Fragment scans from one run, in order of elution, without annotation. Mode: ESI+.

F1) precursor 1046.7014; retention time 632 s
BIG PEAKS, above 33% of base peak | 1046.709
MID-SIZE PEAKS, 8-33% | 1044.241 / 1044.719
SMALL PEAKS, below 8% | 87.043 / 203.130 / 505.348 / 679.455 / 737.510 / 1023.703 / 1024.206

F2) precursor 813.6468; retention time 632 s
BIG PEAKS, above 33% of base peak | 813.643
MID-SIZE PEAKS, 8-33% | 701.504 / 702.508
SMALL PEAKS, below 8% | 283.264 / 284.267 / 769.496 / 804.588 / 810.664 / 811.613 / 812.071

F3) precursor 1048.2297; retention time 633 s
BIG PEAKS, above 33% of base peak | 1046.704 / 1048.228
MID-SIZE PEAKS, 8-33% | 1044.727 / 1045.243 / 1045.750 / 1046.247
SMALL PEAKS, below 8% | 87.045 / 737.502 / 1023.696 / 1044.229

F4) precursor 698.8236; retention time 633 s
BIG PEAKS, above 33% of base peak | 87.043 / 117.091 / 175.133 / 233.175 / 247.831 / 389.250 / 409.259 / 438.284 / 447.287 / 696.466

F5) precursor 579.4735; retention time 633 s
BIG PEAKS, above 33% of base peak | 579.469
MID-SIZE PEAKS, 8-33% | 295.203
SMALL PEAKS, below 8% | 190.905 / 296.191 / 327.229 / 337.100 / 454.715 / 576.414 / 576.900 / 577.378

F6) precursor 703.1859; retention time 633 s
BIG PEAKS, above 33% of base peak | 87.044 / 99.080 / 117.091 / 365.138 / 389.253 / 447.295 / 505.333 / 621.416 / 679.459 / 699.980

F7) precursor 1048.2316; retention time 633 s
BIG PEAKS, above 33% of base peak | 1048.230
MID-SIZE PEAKS, 8-33% | 1045.244 / 1045.754 / 1046.259 / 1046.706
SMALL PEAKS, below 8% | 87.044 / 621.414 / 1024.193 / 1044.224 / 1044.730

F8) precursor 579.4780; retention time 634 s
BIG PEAKS, above 33% of base peak | 579.477
MID-SIZE PEAKS, 8-33% | 295.204
SMALL PEAKS, below 8% | 111.104 / 296.205 / 337.109 / 357.257 / 514.997 / 559.368 / 576.428 / 577.423

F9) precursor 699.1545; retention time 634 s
BIG PEAKS, above 33% of base peak | 81.031 / 87.045 / 99.080 / 117.090 / 175.135 / 273.192 / 447.297 / 467.307 / 525.355 / 621.416

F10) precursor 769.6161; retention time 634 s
BIG PEAKS, above 33% of base peak | 769.617
SMALL PEAKS, below 8% | 101.070 / 252.166 / 283.264 / 513.371 / 706.157 / 765.632 / 767.515 / 767.633 / 767.875

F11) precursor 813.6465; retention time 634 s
BIG PEAKS, above 33% of base peak | 813.643
SMALL PEAKS, below 8% | 87.040 / 117.088 / 283.262 / 284.263 / 809.721 / 810.597 / 810.723 / 811.612 / 812.059

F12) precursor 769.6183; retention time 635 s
BIG PEAKS, above 33% of base peak | 769.616
SMALL PEAKS, below 8% | 101.044 / 176.135 / 284.261 / 559.532 / 630.451 / 765.533 / 766.001 / 766.551 / 767.570

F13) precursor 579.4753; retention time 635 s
BIG PEAKS, above 33% of base peak | 579.471
MID-SIZE PEAKS, 8-33% | 164.920 / 198.037 / 206.883 / 284.279 / 295.207 / 301.217 / 446.988 / 576.547 / 577.398

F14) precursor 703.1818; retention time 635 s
BIG PEAKS, above 33% of base peak | 117.090 / 365.137 / 389.251 / 409.266 / 438.288 / 447.291 / 505.336 / 563.373 / 621.423 / 679.463

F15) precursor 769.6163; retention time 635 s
BIG PEAKS, above 33% of base peak | 769.619
SMALL PEAKS, below 8% | 101.069 / 284.259 / 559.508 / 765.630 / 766.556 / 766.666 / 767.510 / 767.600 / 768.040

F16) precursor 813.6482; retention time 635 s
BIG PEAKS, above 33% of base peak | 813.643
SMALL PEAKS, below 8% | 87.044 / 233.181 / 809.604 / 809.720 / 810.577 / 810.627 / 811.244 / 811.566 / 812.079

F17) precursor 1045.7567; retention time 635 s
BIG PEAKS, above 33% of base peak | 1045.753
MID-SIZE PEAKS, 8-33% | 99.082 / 389.247 / 447.289 / 737.513 / 795.547 / 796.555 / 853.587 / 1043.265 / 1044.218

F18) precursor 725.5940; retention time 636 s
BIG PEAKS, above 33% of base peak | 685.435 / 686.441 / 706.488 / 725.591
MID-SIZE PEAKS, 8-33% | 87.044 / 687.448 / 706.149 / 706.822 / 707.152 / 723.488

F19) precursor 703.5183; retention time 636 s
BIG PEAKS, above 33% of base peak | 99.082 / 117.093 / 175.133 / 286.864 / 305.872 / 365.137 / 447.297 / 496.327 / 621.422 / 679.464

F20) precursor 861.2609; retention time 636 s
BIG PEAKS, above 33% of base peak | 861.272
MID-SIZE PEAKS, 8-33% | 802.892 / 803.220 / 803.558 / 857.594 / 857.673 / 858.673 / 859.281 / 859.622
SMALL PEAKS, below 8% | 117.090

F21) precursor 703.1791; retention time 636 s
BIG PEAKS, above 33% of base peak | 117.091 / 175.134 / 365.137 / 409.269 / 447.299 / 467.310 / 496.331 / 505.333 / 563.379 / 679.464

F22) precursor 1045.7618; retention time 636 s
BIG PEAKS, above 33% of base peak | 87.044 / 99.080 / 447.291 / 679.460 / 795.545 / 796.572 / 853.599 / 969.674 / 1042.764 / 1044.222

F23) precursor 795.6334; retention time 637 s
BIG PEAKS, above 33% of base peak | 793.494 / 795.632
MID-SIZE PEAKS, 8-33% | 99.080 / 117.091 / 175.137 / 447.296 / 496.329 / 554.870 / 792.042 / 792.536

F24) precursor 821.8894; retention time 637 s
BIG PEAKS, above 33% of base peak | 820.231 / 821.891
MID-SIZE PEAKS, 8-33% | 87.041 / 802.888 / 803.229 / 803.559 / 803.897 / 806.216 / 806.878 / 818.591

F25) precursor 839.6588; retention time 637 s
BIG PEAKS, above 33% of base peak | 839.659
SMALL PEAKS, below 8% | 117.093 / 309.277 / 310.278 / 682.642 / 703.512 / 757.499 / 835.718 / 836.555 / 836.902

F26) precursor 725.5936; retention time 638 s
BIG PEAKS, above 33% of base peak | 685.436 / 725.592
MID-SIZE PEAKS, 8-33% | 686.442 / 706.153 / 706.487 / 706.823
SMALL PEAKS, below 8% | 687.457 / 723.162 / 723.495 / 723.577

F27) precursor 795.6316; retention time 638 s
BIG PEAKS, above 33% of base peak | 793.498 / 795.630
MID-SIZE PEAKS, 8-33% | 101.094 / 505.332
SMALL PEAKS, below 8% | 175.133 / 438.284 / 496.327 / 554.363 / 583.390 / 747.483

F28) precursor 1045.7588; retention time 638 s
BIG PEAKS, above 33% of base peak | 1045.753
MID-SIZE PEAKS, 8-33% | 117.090 / 505.330 / 621.421 / 679.466 / 680.460 / 795.544 / 796.542 / 853.585 / 1043.276

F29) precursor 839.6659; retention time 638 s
BIG PEAKS, above 33% of base peak | 839.659
SMALL PEAKS, below 8% | 99.081 / 309.276 / 310.291 / 682.625 / 703.525 / 822.231 / 835.734 / 836.579 / 837.664

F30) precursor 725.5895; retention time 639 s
BIG PEAKS, above 33% of base peak | 685.439 / 725.591
MID-SIZE PEAKS, 8-33% | 686.439 / 706.151 / 706.487 / 706.816
SMALL PEAKS, below 8% | 685.380 / 687.445 / 723.168 / 723.503

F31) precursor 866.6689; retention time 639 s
BIG PEAKS, above 33% of base peak | 866.677
MID-SIZE PEAKS, 8-33% | 706.152 / 862.272 / 862.601 / 863.564 / 864.561 / 865.096
SMALL PEAKS, below 8% | 582.422 / 863.633 / 864.686

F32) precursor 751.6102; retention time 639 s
BIG PEAKS, above 33% of base peak | 751.604
MID-SIZE PEAKS, 8-33% | 706.484 / 706.811 / 748.492 / 749.015 / 749.498 / 749.601 / 749.843
SMALL PEAKS, below 8% | 337.109 / 706.851

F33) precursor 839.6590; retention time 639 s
BIG PEAKS, above 33% of base peak | 839.663
MID-SIZE PEAKS, 8-33% | 837.640
SMALL PEAKS, below 8% | 309.281 / 310.278 / 703.532 / 706.490 / 836.552 / 836.589 / 837.595 / 837.703

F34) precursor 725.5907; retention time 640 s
BIG PEAKS, above 33% of base peak | 685.434 / 725.590
MID-SIZE PEAKS, 8-33% | 686.438 / 706.152 / 706.488 / 706.821 / 723.163 / 723.502
SMALL PEAKS, below 8% | 87.043 / 723.831

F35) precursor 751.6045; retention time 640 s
BIG PEAKS, above 33% of base peak | 751.608
MID-SIZE PEAKS, 8-33% | 748.169 / 749.507 / 749.590 / 749.846
SMALL PEAKS, below 8% | 706.145 / 748.494 / 748.587 / 748.847 / 749.015

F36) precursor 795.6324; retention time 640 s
BIG PEAKS, above 33% of base peak | 793.493 / 795.634
MID-SIZE PEAKS, 8-33% | 117.092 / 409.267
SMALL PEAKS, below 8% | 101.094 / 233.174 / 496.335 / 525.350 / 559.536 / 679.458

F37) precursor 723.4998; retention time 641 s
BIG PEAKS, above 33% of base peak | 685.436 / 686.448 / 723.498
MID-SIZE PEAKS, 8-33% | 87.044 / 283.262 / 706.148 / 720.618 / 720.646 / 721.512 / 721.619

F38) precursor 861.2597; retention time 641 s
BIG PEAKS, above 33% of base peak | 861.264
MID-SIZE PEAKS, 8-33% | 858.678 / 859.282 / 859.620
SMALL PEAKS, below 8% | 389.252 / 737.508 / 802.897 / 803.219 / 803.886 / 857.661

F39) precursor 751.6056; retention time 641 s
BIG PEAKS, above 33% of base peak | 751.610
MID-SIZE PEAKS, 8-33% | 749.513 / 749.605 / 749.844
SMALL PEAKS, below 8% | 706.164 / 725.497 / 748.175 / 748.504 / 748.840 / 749.008

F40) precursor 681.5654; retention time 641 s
BIG PEAKS, above 33% of base peak | 337.105 / 365.136 / 681.563
MID-SIZE PEAKS, 8-33% | 366.140 / 679.460
SMALL PEAKS, below 8% | 338.110 / 367.144 / 663.460 / 678.405 / 679.542

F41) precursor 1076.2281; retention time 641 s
BIG PEAKS, above 33% of base peak | 1076.230
MID-SIZE PEAKS, 8-33% | 87.043 / 1047.721 / 1073.253 / 1073.750 / 1074.248
SMALL PEAKS, below 8% | 203.136 / 1048.250 / 1053.719 / 1072.276

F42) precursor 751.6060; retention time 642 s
BIG PEAKS, above 33% of base peak | 751.608
MID-SIZE PEAKS, 8-33% | 749.509 / 749.834
SMALL PEAKS, below 8% | 87.045 / 706.820 / 725.488 / 748.178 / 748.510 / 749.590 / 749.635

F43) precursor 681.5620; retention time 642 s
BIG PEAKS, above 33% of base peak | 337.105 / 365.137 / 681.565
MID-SIZE PEAKS, 8-33% | 338.108 / 366.139 / 678.409
SMALL PEAKS, below 8% | 607.385 / 663.447 / 664.450 / 679.440

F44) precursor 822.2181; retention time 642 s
BIG PEAKS, above 33% of base peak | 820.234 / 820.567 / 822.225
MID-SIZE PEAKS, 8-33% | 87.044 / 802.896 / 803.226 / 803.559 / 819.603 / 819.904
SMALL PEAKS, below 8% | 818.607

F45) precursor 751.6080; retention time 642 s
BIG PEAKS, above 33% of base peak | 751.609
MID-SIZE PEAKS, 8-33% | 749.492
SMALL PEAKS, below 8% | 706.169 / 725.151 / 725.495 / 748.501 / 748.843 / 749.180 / 749.592 / 749.843

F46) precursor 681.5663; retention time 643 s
BIG PEAKS, above 33% of base peak | 337.105 / 365.135 / 681.564
MID-SIZE PEAKS, 8-33% | 338.109 / 366.139 / 663.461 / 678.403
SMALL PEAKS, below 8% | 495.266 / 679.462 / 679.538

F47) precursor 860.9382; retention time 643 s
BIG PEAKS, above 33% of base peak | 860.931
MID-SIZE PEAKS, 8-33% | 802.894 / 803.210 / 857.675 / 859.273
SMALL PEAKS, below 8% | 101.095 / 554.878 / 583.398 / 803.543 / 857.964

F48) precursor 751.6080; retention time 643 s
BIG PEAKS, above 33% of base peak | 751.608
MID-SIZE PEAKS, 8-33% | 725.818 / 748.180 / 748.495 / 749.845
SMALL PEAKS, below 8% | 310.287 / 726.164 / 748.845 / 749.035 / 749.488

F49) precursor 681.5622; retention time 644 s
BIG PEAKS, above 33% of base peak | 337.105 / 365.137 / 681.563
MID-SIZE PEAKS, 8-33% | 366.136 / 678.399
SMALL PEAKS, below 8% | 338.100 / 439.198 / 607.395 / 663.455 / 679.455

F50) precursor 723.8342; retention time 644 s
BIG PEAKS, above 33% of base peak | 87.044 / 283.264 / 685.438 / 686.440 / 723.831
MID-SIZE PEAKS, 8-33% | 229.145 / 706.498 / 720.558 / 720.633 / 721.491

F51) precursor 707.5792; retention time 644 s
BIG PEAKS, above 33% of base peak | 365.136 / 704.494 / 704.837 / 705.457 / 705.809 / 707.579
MID-SIZE PEAKS, 8-33% | 467.815 / 496.331 / 505.331 / 705.163

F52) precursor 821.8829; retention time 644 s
BIG PEAKS, above 33% of base peak | 820.231 / 821.887
MID-SIZE PEAKS, 8-33% | 87.044 / 258.166 / 803.556 / 818.567 / 818.892 / 819.897
SMALL PEAKS, below 8% | 786.537 / 803.217

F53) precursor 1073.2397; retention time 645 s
BIG PEAKS, above 33% of base peak | 87.042 / 1073.242
MID-SIZE PEAKS, 8-33% | 117.092 / 273.184 / 757.512 / 1052.725 / 1053.238 / 1055.698 / 1070.802 / 1071.243

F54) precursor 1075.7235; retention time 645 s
BIG PEAKS, above 33% of base peak | 1075.724
MID-SIZE PEAKS, 8-33% | 87.045 / 99.081 / 1073.242 / 1073.743
SMALL PEAKS, below 8% | 488.336 / 1052.730 / 1053.248 / 1053.732 / 1073.666

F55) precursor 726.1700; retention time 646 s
BIG PEAKS, above 33% of base peak | 685.434 / 726.167
MID-SIZE PEAKS, 8-33% | 87.044 / 686.440 / 706.151 / 723.162 / 723.497 / 723.841 / 724.172 / 724.509

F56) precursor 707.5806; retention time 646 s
BIG PEAKS, above 33% of base peak | 365.136 / 707.576
MID-SIZE PEAKS, 8-33% | 175.132 / 305.877 / 366.139 / 704.472 / 704.971 / 705.174 / 705.458 / 705.807

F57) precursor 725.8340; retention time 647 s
BIG PEAKS, above 33% of base peak | 725.831
MID-SIZE PEAKS, 8-33% | 87.043 / 685.432 / 723.164 / 723.497 / 723.843 / 724.180
SMALL PEAKS, below 8% | 99.080 / 686.441 / 706.152

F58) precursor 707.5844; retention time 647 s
BIG PEAKS, above 33% of base peak | 365.137 / 707.579
MID-SIZE PEAKS, 8-33% | 366.142 / 467.314 / 704.491 / 704.834 / 705.474 / 705.810
SMALL PEAKS, below 8% | 505.342 / 705.567

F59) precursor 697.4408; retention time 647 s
BIG PEAKS, above 33% of base peak | 233.075 / 629.448 / 697.442
MID-SIZE PEAKS, 8-33% | 101.095 / 117.092 / 175.131 / 309.279 / 559.517 / 630.452 / 695.587

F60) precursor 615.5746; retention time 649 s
BIG PEAKS, above 33% of base peak | 615.581
SMALL PEAKS, below 8% | 87.045 / 218.806 / 243.151 / 264.174 / 612.396 / 612.921 / 613.352 / 613.418 / 613.496

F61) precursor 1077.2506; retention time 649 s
BIG PEAKS, above 33% of base peak | 1075.729 / 1077.252
MID-SIZE PEAKS, 8-33% | 1073.249 / 1073.747 / 1074.265 / 1074.754
SMALL PEAKS, below 8% | 87.043 / 117.093 / 1052.737 / 1075.261

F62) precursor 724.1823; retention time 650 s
BIG PEAKS, above 33% of base peak | 87.044 / 117.090 / 685.437 / 686.443 / 724.179
MID-SIZE PEAKS, 8-33% | 233.175 / 267.178 / 621.415 / 721.570 / 722.514

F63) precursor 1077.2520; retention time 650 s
BIG PEAKS, above 33% of base peak | 1075.724 / 1077.252
MID-SIZE PEAKS, 8-33% | 1074.266 / 1074.766 / 1075.276
SMALL PEAKS, below 8% | 117.091 / 621.426 / 679.462 / 1047.720 / 1073.765

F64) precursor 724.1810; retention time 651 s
BIG PEAKS, above 33% of base peak | 447.292 / 685.441 / 686.444 / 724.184
MID-SIZE PEAKS, 8-33% | 81.031 / 87.043 / 99.081 / 233.173 / 283.265 / 305.873

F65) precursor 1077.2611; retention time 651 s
BIG PEAKS, above 33% of base peak | 1077.251
MID-SIZE PEAKS, 8-33% | 1074.271 / 1074.777 / 1075.723
SMALL PEAKS, below 8% | 233.179 / 447.295 / 505.335 / 1073.257 / 1075.264 / 1075.334

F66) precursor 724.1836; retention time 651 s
BIG PEAKS, above 33% of base peak | 87.045 / 99.079 / 117.091 / 679.463 / 685.438 / 724.181
MID-SIZE PEAKS, 8-33% | 283.262 / 467.303 / 496.327 / 686.440

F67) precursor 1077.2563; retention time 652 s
BIG PEAKS, above 33% of base peak | 1077.250
MID-SIZE PEAKS, 8-33% | 1074.258 / 1074.772 / 1075.287 / 1075.734
SMALL PEAKS, below 8% | 795.529 / 853.581 / 1073.243 / 1073.740 / 1074.149

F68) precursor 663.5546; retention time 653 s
BIG PEAKS, above 33% of base peak | 663.551
MID-SIZE PEAKS, 8-33% | 81.031 / 661.452 / 661.787
SMALL PEAKS, below 8% | 309.280 / 311.298 / 337.095 / 365.132 / 661.530 / 661.961

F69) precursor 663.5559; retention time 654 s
BIG PEAKS, above 33% of base peak | 663.554
MID-SIZE PEAKS, 8-33% | 661.459
SMALL PEAKS, below 8% | 87.042 / 101.069 / 311.295 / 495.261 / 661.390 / 661.527 / 661.782 / 661.938

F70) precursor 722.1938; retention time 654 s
BIG PEAKS, above 33% of base peak | 117.091 / 157.121 / 175.132 / 283.263 / 409.263 / 438.289 / 447.293 / 467.315 / 679.461 / 685.438

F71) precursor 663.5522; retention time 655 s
BIG PEAKS, above 33% of base peak | 663.554
MID-SIZE PEAKS, 8-33% | 661.445
SMALL PEAKS, below 8% | 87.042 / 310.299 / 311.294 / 607.400 / 660.525 / 660.948 / 661.546 / 661.791

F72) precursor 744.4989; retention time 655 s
BIG PEAKS, above 33% of base peak | 725.503 / 725.829 / 726.167 / 744.499
MID-SIZE PEAKS, 8-33% | 87.044 / 309.278 / 726.498 / 742.512 / 742.562 / 742.830

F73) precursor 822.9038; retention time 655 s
BIG PEAKS, above 33% of base peak | 820.584 / 821.251 / 822.907
MID-SIZE PEAKS, 8-33% | 87.044 / 685.434 / 803.220 / 819.905 / 820.235 / 820.754 / 820.920

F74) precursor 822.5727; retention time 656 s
BIG PEAKS, above 33% of base peak | 822.571
MID-SIZE PEAKS, 8-33% | 820.574 / 820.909
SMALL PEAKS, below 8% | 99.080 / 438.290 / 615.572 / 725.841 / 803.235 / 819.887 / 820.232

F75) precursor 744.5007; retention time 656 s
BIG PEAKS, above 33% of base peak | 725.494 / 725.835 / 744.495
MID-SIZE PEAKS, 8-33% | 87.045 / 309.279 / 703.521 / 726.164 / 726.831 / 742.517 / 742.845

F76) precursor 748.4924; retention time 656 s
BIG PEAKS, above 33% of base peak | 309.279 / 725.497 / 725.828 / 726.167 / 726.509 / 744.501 / 744.846 / 745.171
MID-SIZE PEAKS, 8-33% | 745.502 / 748.498

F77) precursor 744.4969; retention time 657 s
BIG PEAKS, above 33% of base peak | 744.498
MID-SIZE PEAKS, 8-33% | 87.045 / 117.090 / 200.124 / 703.525 / 725.500 / 725.835 / 726.168 / 742.520 / 742.840

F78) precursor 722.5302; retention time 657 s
BIG PEAKS, above 33% of base peak | 117.091 / 175.133 / 247.830 / 438.291 / 447.291 / 467.806 / 496.330 / 505.328 / 621.416 / 685.433

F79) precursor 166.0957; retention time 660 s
BIG PEAKS, above 33% of base peak | 124.086 / 166.096
SMALL PEAKS, below 8% | 125.085 / 150.064

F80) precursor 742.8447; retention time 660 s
BIG PEAKS, above 33% of base peak | 87.045 / 200.122 / 725.504 / 725.827 / 739.596 / 742.842
MID-SIZE PEAKS, 8-33% | 353.905 / 677.419 / 739.524 / 740.870

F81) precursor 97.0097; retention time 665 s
BIG PEAKS, above 33% of base peak | 88.005 / 97.010
MID-SIZE PEAKS, 8-33% | 79.001 / 85.006

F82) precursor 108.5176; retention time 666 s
BIG PEAKS, above 33% of base peak | 87.004 / 96.009
MID-SIZE PEAKS, 8-33% | 86.007 / 95.012 / 97.010 / 98.014 / 99.010 / 101.009 / 106.016
SMALL PEAKS, below 8% | 95.031

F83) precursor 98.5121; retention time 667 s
BIG PEAKS, above 33% of base peak | 87.005 / 88.002 / 96.010 / 97.009
MID-SIZE PEAKS, 8-33% | 77.998 / 78.998 / 95.013
SMALL PEAKS, below 8% | 80.973 / 88.024 / 90.949

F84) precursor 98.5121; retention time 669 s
BIG PEAKS, above 33% of base peak | 87.005 / 96.010 / 97.010
MID-SIZE PEAKS, 8-33% | 78.002 / 80.973 / 86.006 / 90.949
SMALL PEAKS, below 8% | 88.004 / 88.952 / 93.954

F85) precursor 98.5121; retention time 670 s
BIG PEAKS, above 33% of base peak | 87.005 / 96.009
MID-SIZE PEAKS, 8-33% | 77.996 / 80.973 / 88.005 / 97.008
SMALL PEAKS, below 8% | 86.009 / 88.021 / 90.947 / 95.012

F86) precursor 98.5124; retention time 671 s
BIG PEAKS, above 33% of base peak | 87.004 / 96.009 / 97.008
SMALL PEAKS, below 8% | 77.001 / 77.998 / 85.997 / 86.978 / 88.008 / 90.949

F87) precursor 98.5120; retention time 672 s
BIG PEAKS, above 33% of base peak | 87.004 / 96.009
SMALL PEAKS, below 8% | 74.953 / 78.004 / 80.963 / 85.993 / 86.008 / 86.968 / 88.005 / 90.944

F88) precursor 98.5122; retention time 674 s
BIG PEAKS, above 33% of base peak | 87.005 / 96.009
MID-SIZE PEAKS, 8-33% | 97.009
SMALL PEAKS, below 8% | 86.013 / 88.004 / 90.949 / 95.011

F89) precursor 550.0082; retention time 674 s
BIG PEAKS, above 33% of base peak | 133.971 / 526.994 / 527.491
MID-SIZE PEAKS, 8-33% | 115.962 / 151.980 / 526.004 / 527.996 / 537.008 / 538.500
SMALL PEAKS, below 8% | 526.478

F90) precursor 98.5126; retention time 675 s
BIG PEAKS, above 33% of base peak | 87.004 / 96.010
MID-SIZE PEAKS, 8-33% | 97.009
SMALL PEAKS, below 8% | 77.999 / 78.059 / 86.006 / 87.070 / 88.006 / 88.056 / 90.949

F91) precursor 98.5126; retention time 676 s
BIG PEAKS, above 33% of base peak | 87.004 / 96.009
MID-SIZE PEAKS, 8-33% | 86.006 / 88.006 / 90.945 / 97.011
SMALL PEAKS, below 8% | 80.973 / 82.986 / 95.009 / 96.039

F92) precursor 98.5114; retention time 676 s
BIG PEAKS, above 33% of base peak | 87.004 / 96.010
MID-SIZE PEAKS, 8-33% | 78.000 / 86.007 / 97.009
SMALL PEAKS, below 8% | 80.971 / 87.966 / 89.959 / 95.006

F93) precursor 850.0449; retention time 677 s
BIG PEAKS, above 33% of base peak | 807.997
MID-SIZE PEAKS, 8-33% | 675.969 / 809.006 / 850.047
SMALL PEAKS, below 8% | 245.936 / 563.971 / 655.970 / 693.985 / 781.864 / 807.862

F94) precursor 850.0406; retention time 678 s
BIG PEAKS, above 33% of base peak | 808.004
MID-SIZE PEAKS, 8-33% | 809.003
SMALL PEAKS, below 8% | 185.950 / 247.937 / 503.946 / 543.959 / 563.968 / 655.977 / 675.987 / 783.696

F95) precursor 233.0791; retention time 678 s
BIG PEAKS, above 33% of base peak | 211.941 / 233.083
MID-SIZE PEAKS, 8-33% | 105.032 / 152.902 / 170.911 / 180.911 / 188.923 / 193.928 / 210.929 / 221.075

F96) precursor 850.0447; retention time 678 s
BIG PEAKS, above 33% of base peak | 808.000
MID-SIZE PEAKS, 8-33% | 809.011 / 850.047
SMALL PEAKS, below 8% | 245.937 / 359.947 / 543.950 / 563.977 / 675.979 / 695.986 / 809.987

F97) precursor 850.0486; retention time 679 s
BIG PEAKS, above 33% of base peak | 808.001
MID-SIZE PEAKS, 8-33% | 675.982 / 808.998 / 850.037
SMALL PEAKS, below 8% | 245.933 / 319.936 / 451.953 / 583.970 / 693.996 / 695.989

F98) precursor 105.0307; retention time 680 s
BIG PEAKS, above 33% of base peak | 105.034
MID-SIZE PEAKS, 8-33% | 77.038 / 95.049 / 103.013
SMALL PEAKS, below 8% | 97.012

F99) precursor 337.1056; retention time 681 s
BIG PEAKS, above 33% of base peak | 337.104
MID-SIZE PEAKS, 8-33% | 330.846
SMALL PEAKS, below 8% | 98.985 / 250.877 / 268.893 / 270.924 / 297.795 / 306.886 / 312.837 / 335.165

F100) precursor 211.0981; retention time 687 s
BIG PEAKS, above 33% of base peak | 149.060
MID-SIZE PEAKS, 8-33% | 105.032 / 150.062 / 188.925
SMALL PEAKS, below 8% | 95.087 / 125.986 / 170.911 / 201.963 / 204.964 / 205.939

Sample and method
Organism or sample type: Homo sapiens
MS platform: maXis
Study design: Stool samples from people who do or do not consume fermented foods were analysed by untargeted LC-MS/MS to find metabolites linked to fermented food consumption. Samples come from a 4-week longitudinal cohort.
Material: feces
Dataset: Danone fermentation study
Accession: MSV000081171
